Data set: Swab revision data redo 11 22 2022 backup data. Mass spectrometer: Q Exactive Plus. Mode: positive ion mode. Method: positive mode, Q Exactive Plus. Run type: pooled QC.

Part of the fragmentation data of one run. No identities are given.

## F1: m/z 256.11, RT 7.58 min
74.8985[0.29] 111.1342[0.28] 112.0385[0.25] 200.0785[1.00] 228.0731[0.40]

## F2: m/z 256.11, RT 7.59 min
68.8978[0.34] 200.0777[1.00] 241.2930[0.39] 256.1089[0.50]

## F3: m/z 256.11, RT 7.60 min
138.0285[0.52] 166.1058[0.48] 200.0782[1.00]

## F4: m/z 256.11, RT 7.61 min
54.0328[0.29] 57.0707[0.34] 94.9690[0.29] 131.1669[0.37] 182.0686[0.46] 193.2436[0.36] 200.0783[1.00] 212.2078[0.36] 228.0729[0.43]

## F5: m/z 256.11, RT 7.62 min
137.0235[0.30] 182.0675[0.33] 200.0788[1.00] 238.1425[0.30] 256.1106[0.73]

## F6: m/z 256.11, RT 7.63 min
127.9792[0.30] 138.0266[0.36] 200.0788[1.00] 228.0731[0.63] 256.1088[0.32]

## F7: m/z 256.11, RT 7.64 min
70.0658[0.38] 200.0785[1.00]

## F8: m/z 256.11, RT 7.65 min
79.9070[0.42] 81.0702[0.53] 182.0688[0.41] 200.0785[1.00] 212.9336[0.40] 228.0741[0.61]

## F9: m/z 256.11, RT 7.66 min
167.9070[0.52] 182.0685[0.53] 200.0787[0.95] 234.0567[0.53] 238.0572[0.56] 256.1094[1.00]

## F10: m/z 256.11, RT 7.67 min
57.0707[0.57] 81.0452[0.40] 137.0236[0.52] 193.7743[0.45] 199.0743[0.52] 200.0788[1.00] 256.1078[0.67]

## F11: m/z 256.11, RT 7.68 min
137.0236[0.42] 138.0264[0.35] 200.0787[1.00] 235.1672[0.26] 256.1094[0.38]

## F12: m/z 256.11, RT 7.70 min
53.0434[0.45] 85.0658[0.43] 137.0240[0.55] 148.8859[0.53] 166.8004[0.46] 200.0785[1.00] 256.1086[0.82]

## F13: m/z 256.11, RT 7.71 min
68.9070[0.35] 68.9575[0.34] 84.9457[0.41] 85.9153[0.40] 112.0756[0.38] 137.0234[0.58] 155.0872[0.42] 182.0684[0.53] 200.0779[1.00] 256.1082[0.47]

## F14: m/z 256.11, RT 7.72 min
71.0758[0.52] 83.0428[0.56] 95.0863[0.84] 138.0266[0.80] 154.0731[0.51] 159.8039[0.58] 200.0786[1.00] 226.1166[0.59] 228.0735[0.97]

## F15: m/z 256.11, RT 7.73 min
57.0707[0.41] 84.0813[0.39] 97.1254[0.35] 137.0227[0.54] 154.0749[0.45] 200.0786[1.00] 228.0747[0.43] 228.1709[0.46] 256.1094[0.83]

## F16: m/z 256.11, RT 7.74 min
79.0549[0.27] 81.0704[0.31] 137.0222[0.32] 146.8515[0.32] 151.0114[0.26] 200.0791[1.00] 217.1741[0.27] 228.0744[0.49] 256.1092[0.35]

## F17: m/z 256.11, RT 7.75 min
55.9067[0.30] 62.9123[0.35] 91.0551[0.39] 137.0233[0.75] 138.0267[0.36] 194.1756[0.40] 195.8815[0.34] 200.0791[1.00] 228.0737[0.67] 238.1059[0.43]
238.1432[0.41] 256.1090[0.78]

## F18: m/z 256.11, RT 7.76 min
91.0546[0.42] 129.0668[0.34] 137.0236[0.46] 200.0785[1.00] 228.0719[0.51] 246.1748[0.31]

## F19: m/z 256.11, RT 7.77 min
76.0428[0.42] 110.8722[0.43] 141.8840[0.50] 182.0677[0.53] 200.0781[1.00] 242.9828[0.51]

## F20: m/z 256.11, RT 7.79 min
57.0706[0.41] 65.0210[0.32] 91.0549[0.40] 182.0665[0.46] 200.0785[1.00] 256.1083[0.58]

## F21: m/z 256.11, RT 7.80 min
60.0501[0.40] 67.0548[0.44] 70.9713[0.40] 120.1391[0.41] 137.0231[0.61] 187.9824[0.41] 200.0783[1.00]

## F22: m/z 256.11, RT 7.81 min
127.0953[0.34] 137.0235[0.43] 160.1955[0.34] 200.0789[1.00] 214.1351[0.37] 228.0722[0.42]

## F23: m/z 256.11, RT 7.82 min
78.8788[0.37] 88.0762[0.41] 93.0710[0.34] 102.9482[0.36] 138.0265[0.55] 138.0543[0.39] 155.1104[0.42] 182.0685[0.39] 200.0793[1.00] 238.0566[0.52]

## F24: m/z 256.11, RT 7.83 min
57.0705[1.00] 88.0760[0.77] 200.0794[0.64] 228.0733[0.93]

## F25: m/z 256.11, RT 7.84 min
53.9056[0.34] 57.0706[0.60] 88.0760[0.63] 111.9191[0.37] 137.0236[0.39] 182.0679[0.38] 200.0784[1.00] 234.2725[0.35] 256.1116[0.39]

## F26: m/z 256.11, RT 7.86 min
55.0551[0.59] 57.0706[1.00] 65.9539[0.34] 69.0706[0.37] 71.0861[0.59] 77.0404[0.37] 81.0705[0.76] 83.0858[0.49] 88.0763[0.97] 91.0547[0.65]
102.0916[0.77] 131.0015[0.46] 137.0233[0.39] 149.0121[0.51] 166.1531[0.50] 174.9007[0.39] 175.1402[0.37] 184.9181[0.36] 190.0001[0.81] 200.0786[0.90]

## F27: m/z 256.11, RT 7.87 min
57.0706[0.58] 79.9459[0.41] 88.0758[0.55] 89.0985[0.39] 102.0919[0.68] 116.1074[0.40] 156.1767[0.41] 200.0791[1.00] 238.7506[0.41]

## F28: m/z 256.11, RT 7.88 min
66.8804[0.36] 71.0865[0.42] 75.9869[0.33] 88.0761[0.45] 124.9238[0.37] 138.0263[0.41] 182.0696[0.44] 190.0013[0.47] 200.0790[1.00] 228.0727[0.49]

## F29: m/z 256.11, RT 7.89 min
57.0708[0.66] 85.9908[0.33] 131.0852[0.36] 137.0235[0.39] 200.0788[1.00] 228.0737[0.33] 256.1082[0.41]

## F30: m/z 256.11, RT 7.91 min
57.0706[0.34] 111.9296[0.25] 137.0111[0.25] 137.0231[0.40] 199.0769[0.34] 200.0782[1.00] 238.2154[0.31]

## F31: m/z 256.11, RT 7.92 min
57.0706[0.59] 77.0496[0.49] 85.0055[0.44] 101.9664[0.39] 138.0266[0.48] 182.0685[0.69] 189.9252[0.45] 200.0791[1.00] 228.0731[0.58] 256.1086[0.72]

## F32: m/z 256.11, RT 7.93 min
69.0124[0.32] 91.0545[0.38] 137.0233[0.42] 155.0367[0.34] 200.0787[1.00]

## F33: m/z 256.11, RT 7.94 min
57.0705[0.47] 81.0707[0.45] 116.1070[0.50] 121.0640[0.41] 123.0774[0.41] 137.0235[0.84] 137.0582[0.37] 138.0260[0.61] 160.0722[0.41] 198.1628[0.39]
200.0791[1.00] 256.1084[0.58]

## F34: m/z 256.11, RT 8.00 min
56.9655[0.65] 57.0706[1.00] 61.0405[0.36] 81.0705[0.55] 95.0858[0.55] 105.0255[0.32] 109.1012[0.41] 131.0017[0.74] 149.0130[0.45] 190.0008[0.96]
191.0342[0.70] 199.0017[0.33] 200.0781[0.83] 215.1345[0.74] 239.1481[0.38] 256.1088[0.40]

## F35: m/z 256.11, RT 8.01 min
56.9656[0.30] 57.0705[0.71] 61.0401[0.30] 70.0655[0.29] 71.0862[0.42] 131.0011[0.34] 137.0235[0.35] 149.0114[0.40] 191.0342[0.35] 200.0789[1.00]
215.1363[0.31] 228.0736[0.34] 238.0555[0.35] 256.1092[0.35]

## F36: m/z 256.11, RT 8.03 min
57.0707[0.30] 131.0017[0.26] 134.0322[0.29] 137.0233[0.56] 172.8350[0.28] 200.0789[1.00] 217.0473[0.27] 228.0734[0.35] 238.7742[0.32] 256.1095[0.60]

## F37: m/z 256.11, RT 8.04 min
57.0706[0.40] 61.0397[0.33] 137.0229[0.47] 200.0784[1.00] 215.1343[0.44] 228.0744[0.49] 256.1093[0.66]

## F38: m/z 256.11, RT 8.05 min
137.0231[1.00] 200.0789[0.93] 228.0731[0.51] 256.1078[0.86]

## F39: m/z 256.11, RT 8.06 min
95.0860[0.45] 137.0237[0.81] 138.0267[0.70] 165.8403[0.42] 200.0787[1.00] 228.0745[0.53]

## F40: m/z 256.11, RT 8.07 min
91.9227[0.46] 131.0588[0.45] 137.0233[0.87] 160.1091[0.45] 200.0784[1.00] 228.0732[0.50] 256.1095[0.72]

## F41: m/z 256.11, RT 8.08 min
85.9313[0.34] 86.1112[0.33] 143.0155[0.35] 200.0788[1.00] 228.0732[0.66]

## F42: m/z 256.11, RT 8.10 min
81.0706[0.32] 98.0968[0.44] 135.0542[0.38] 137.0231[0.34] 141.8898[0.30] 182.0710[0.32] 200.0790[1.00] 238.0548[0.35] 256.1101[0.41]

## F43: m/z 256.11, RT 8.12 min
71.0611[0.37] 83.0851[0.41] 92.0569[0.44] 126.8379[0.32] 137.0234[0.47] 200.0790[1.00] 256.1085[0.69]

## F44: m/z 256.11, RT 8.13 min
69.0748[0.39] 137.0228[0.45] 182.0673[0.51] 192.1685[0.37] 200.0783[1.00] 228.0728[0.55]

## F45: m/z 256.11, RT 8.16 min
56.9659[0.24] 85.9200[0.24] 137.0238[0.29] 182.0679[0.32] 200.0785[1.00] 221.7909[0.23] 228.0736[0.29]

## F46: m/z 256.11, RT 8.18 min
61.8960[0.30] 85.9548[0.27] 91.0545[0.31] 138.0270[0.28] 200.0789[1.00] 256.1115[0.47]

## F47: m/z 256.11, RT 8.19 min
112.9539[0.36] 131.1621[0.45] 138.0265[0.48] 200.0780[1.00] 228.0712[0.42] 229.1264[0.41]

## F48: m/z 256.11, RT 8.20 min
200.0786[1.00] 204.8428[0.40] 228.0731[0.83] 256.1080[0.81]

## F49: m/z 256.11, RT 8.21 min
55.9096[0.29] 57.0706[0.35] 137.0232[0.52] 200.0791[1.00] 228.0735[0.43] 245.8178[0.30]

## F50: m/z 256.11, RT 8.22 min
67.0003[0.30] 91.0546[0.34] 138.0269[0.26] 139.8490[0.27] 139.8927[0.28] 199.0756[0.28] 200.0788[1.00] 228.0722[0.49]

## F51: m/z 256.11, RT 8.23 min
94.9706[0.29] 137.0234[0.37] 138.0269[0.51] 182.0675[0.45] 200.0788[1.00] 214.0989[0.35] 228.0739[0.53]

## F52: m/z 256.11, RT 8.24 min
137.0231[0.39] 138.0268[0.42] 182.0668[0.32] 200.0786[1.00] 228.0742[0.39] 238.0546[0.34] 256.1089[0.47]

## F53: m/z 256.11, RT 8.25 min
57.0708[0.34] 137.0229[0.30] 138.0272[0.37] 182.0677[0.41] 200.0787[1.00] 227.1490[0.34] 238.2445[0.37] 256.1089[0.52]

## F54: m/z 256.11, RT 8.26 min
62.0894[0.23] 81.0701[0.34] 85.9121[0.23] 131.0356[0.22] 137.0237[0.26] 138.0272[0.24] 144.0274[0.23] 151.9088[0.24] 200.0784[1.00] 256.1084[0.31]

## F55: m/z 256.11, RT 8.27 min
96.0819[0.28] 137.0233[0.34] 140.9644[0.29] 151.0432[0.36] 155.0595[0.27] 160.0639[0.35] 174.0563[0.40] 181.2103[0.28] 182.0687[0.31] 200.0788[1.00]
228.0730[0.39] 256.1101[0.63]

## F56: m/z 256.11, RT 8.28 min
84.0814[0.44] 130.0636[0.30] 137.0232[0.40] 138.0272[0.46] 200.0790[1.00] 228.0734[0.32] 256.1079[0.36]

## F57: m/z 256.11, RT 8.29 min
81.0701[0.27] 137.0232[0.31] 138.0272[0.57] 182.0690[0.39] 199.0723[0.30] 200.0791[1.00] 228.0733[0.33]

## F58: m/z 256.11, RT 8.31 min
66.9444[0.22] 137.0231[0.28] 199.0744[0.25] 200.0784[1.00] 225.0885[0.24] 228.0728[0.48]

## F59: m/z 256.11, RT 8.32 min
91.0546[0.34] 109.9141[0.28] 137.0231[0.39] 182.2318[0.27] 199.0742[0.29] 200.0790[1.00] 228.0729[0.52]

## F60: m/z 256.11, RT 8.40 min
55.0549[0.47] 67.0548[0.57] 69.0705[1.00] 81.0703[0.48] 83.0859[0.48] 95.0857[0.91] 97.1013[0.41] 106.9888[0.31] 109.1009[0.38] 136.0619[0.31]
182.0669[0.32] 199.0765[0.38] 200.0790[0.93] 228.0749[0.31] 228.9905[0.27] 256.1094[0.40]
